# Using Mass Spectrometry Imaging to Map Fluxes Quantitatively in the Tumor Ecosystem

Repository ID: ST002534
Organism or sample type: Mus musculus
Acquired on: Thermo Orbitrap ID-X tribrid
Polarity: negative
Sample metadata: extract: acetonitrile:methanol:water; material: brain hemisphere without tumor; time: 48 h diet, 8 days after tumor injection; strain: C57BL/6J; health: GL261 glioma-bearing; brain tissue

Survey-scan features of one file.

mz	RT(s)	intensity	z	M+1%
234.924	310	2.4e3	-	-
273.046	310	2.3e3	-	-
161.045	310	2.1e3	-	-
419.008	310	1.9e3	-	-
194.906	312	2.7e4	-	-
174.017	312	2.3e4	-	-
285.095	312	9.2e3	-	-
131.046	312	3.9e3	-	-
200.068	312	3.2e3	-	-
117.929	312	3.1e3	-	-
233.924	312	2.5e3	-	-
116.928	313	3.5e4	-	-
202.011	313	1.9e4	-	-
96.970	313	9.3e3	-	-
286.098	313	8.9e3	-	-
99.926	313	8.7e3	-	-
155.947	313	8.6e3	-	-
134.047	313	5.5e3	-	-
199.001	313	4.5e3	-	-
143.915	313	4.2e3	-	-
169.985	313	3.9e3	-	-
304.066	313	2.8e3	-	-
159.030	313	2.3e3	-	-
309.083	313	1.7e3	-	-
95.980	315	3.1e4	1	14
201.071	315	2.1e4	-	-
96.977	315	2.0e4	-	-
87.009	315	1.7e4	-	-
195.051	315	1.6e4	-	-
171.030	315	9.9e3	-	-
165.040	315	8.8e3	-	-
114.936	315	8.5e3	-	-
197.040	315	6.8e3	-	-
92.022	315	6.5e3	-	-
107.934	315	5.3e3	-	-
168.078	315	3.7e3	-	-
198.061	315	3.7e3	-	-
290.111	315	3.6e3	1	32
382.996	315	2.6e3	-	-
159.066	315	2.4e3	-	-
146.046	315	2.1e3	-	-
209.030	317	3.3e4	-	-
91.021	317	2.5e4	1	12
235.954	317	2.3e4	-	-
192.023	317	5.5e3	-	-
181.069	317	4.5e3	-	-
170.057	317	4.2e3	-	-
102.020	317	2.6e3	-	-
199.064	317	2.5e3	-	-
93.001	319	2.5e4	-	-
180.065	319	1.8e4	-	-
101.023	319	6.7e3	-	-
88.040	319	6.7e3	-	-
180.063	319	3.9e3	-	-
80.975	319	2.9e3	-	-
169.098	319	2.7e3	-	-
237.062	319	2.2e3	-	-
237.950	319	1.9e3	-	-
194.030	319	1.9e3	-	-
202.049	321	2.7e4	1	5
341.172	321	1.7e4	1	15
354.032	321	9.4e3	-	-
206.103	321	9.2e3	-	-
94.983	321	8.8e3	-	-
163.040	321	5.8e3	-	-
134.047	321	5.6e3	-	-
83.014	321	4.5e3	-	-
94.983	321	4.3e3	-	-
130.087	321	3.9e3	-	-
383.122	321	3.9e3	-	-
103.042	321	3.7e3	-	-
185.007	321	3.1e3	-	-
141.017	321	3.0e3	-	-
74.025	321	2.9e3	-	-
262.130	321	2.9e3	-	-
391.153	321	2.7e3	-	-
76.972	321	2.7e3	-	-
215.050	321	2.7e3	-	-
333.049	321	2.3e3	-	-
321.048	321	2.0e3	-	-
216.018	321	1.9e3	-	-
165.040	323	1.8e4	1	11
73.029	323	6.2e3	-	-
157.037	323	5.7e3	-	-
119.050	323	5.7e3	-	-
93.035	323	4.9e3	-	-
146.082	323	4.5e3	-	-
93.019	323	4.2e3	-	-
352.120	323	2.8e3	-	-
160.098	323	2.6e3	-	-
91.040	323	2.2e3	-	-
95.980	325	2.7e4	-	-
170.057	325	2.0e4	-	-
115.003	325	1.1e4	-	-
180.037	325	6.8e3	-	-
169.054	325	2.2e3	-	-
351.116	325	1.8e3	-	-
126.905	327	2.3e4	-	-
179.037	327	1.5e4	-	-
180.040	327	1.4e4	-	-
130.931	327	8.3e3	-	-
90.019	327	7.6e3	-	-
107.934	327	6.8e3	-	-
127.897	327	4.5e3	-	-
316.126	327	3.4e3	-	-
220.119	327	3.1e3	-	-
158.119	327	3.0e3	-	-
111.020	327	2.1e3	-	-
318.132	327	1.7e3	-	-
367.052	328	2.3e4	1	18
484.130	328	1.6e4	1	17
89.024	328	9.9e3	-	-
319.136	328	8.8e3	-	-
290.088	328	8.4e3	1	12
270.813	328	6.2e3	-	-
117.019	328	4.5e3	-	-
317.129	328	4.3e3	-	-
373.072	328	3.6e3	-	-
506.115	328	3.3e3	-	-
391.081	328	2.7e3	-	-
490.151	328	2.3e3	-	-
191.056	328	2.1e3	-	-
370.062	328	1.8e3	-	-
91.021	330	2.4e4	-	-
351.051	330	2.1e4	-	-
385.063	330	1.4e4	1	20
71.014	330	7.4e3	-	-
132.929	330	5.7e3	-	-
487.142	330	5.4e3	-	-
175.015	330	5.1e3	-	-
123.901	330	3.7e3	-	-
470.062	330	3.1e3	-	-
294.029	330	3.0e3	-	-
483.124	330	2.8e3	-	-
205.832	330	1.8e3	-	-
174.015	332	2.2e4	1	21
175.019	332	1.6e4	1	19
178.032	332	1.5e4	-	-
114.936	332	1.4e4	-	-
351.047	332	9.4e3	-	-
134.865	332	9.0e3	-	-
173.494	332	8.0e3	-	-
174.014	332	6.2e3	-	-
212.835	332	5.7e3	-	-
127.897	332	5.4e3	-	-
362.053	332	4.5e3	1	31
190.036	332	4.4e3	-	-
196.867	332	3.9e3	-	-
179.033	332	3.6e3	-	-
116.072	332	3.6e3	-	-
148.040	332	3.4e3	-	-
175.005	332	2.1e3	-	-
174.967	332	2.0e3	-	-
89.941	332	1.8e3	-	-
221.800	332	1.7e3	-	-
160.949	332	1.7e3	-	-
105.936	334	2.0e4	-	-
180.037	334	2.0e4	1	23
90.019	334	1.8e4	-	-
358.047	334	1.6e4	-	-
125.900	334	1.5e4	-	-
365.063	334	9.3e3	-	-
156.946	334	6.6e3	-	-
278.999	334	6.6e3	-	-
113.024	334	5.6e3	-	-
116.934	334	5.2e3	-	-
194.869	334	4.7e3	-	-
365.036	334	3.8e3	-	-
189.004	334	3.8e3	-	-
165.034	334	3.6e3	-	-
201.021	334	3.0e3	-	-
364.067	334	3.0e3	-	-
216.830	334	2.8e3	-	-
203.834	334	2.8e3	-	-
127.004	334	1.9e3	-	-
357.077	336	3.6e4	1	9
175.032	336	2.2e4	-	-
253.002	336	1.7e4	-	-
350.049	336	1.4e4	-	-
372.031	336	1.2e4	-	-
173.496	336	1.1e4	-	-
234.992	336	1.1e4	-	-
197.007	336	1.1e4	-	-
354.067	336	1.1e4	-	-
107.934	336	7.4e3	-	-
214.833	336	7.1e3	-	-
355.070	336	5.0e3	-	-
183.049	336	4.8e3	-	-
356.074	336	4.8e3	-	-
74.991	336	4.5e3	-	-
175.080	336	4.3e3	-	-
393.014	336	4.2e3	-	-
94.983	336	3.9e3	-	-
121.041	336	3.6e3	-	-
257.007	336	3.5e3	-	-
102.020	336	3.4e3	-	-
80.965	336	3.1e3	-	-
184.082	336	2.9e3	-	-
386.113	336	2.8e3	-	-
437.021	336	2.7e3	-	-
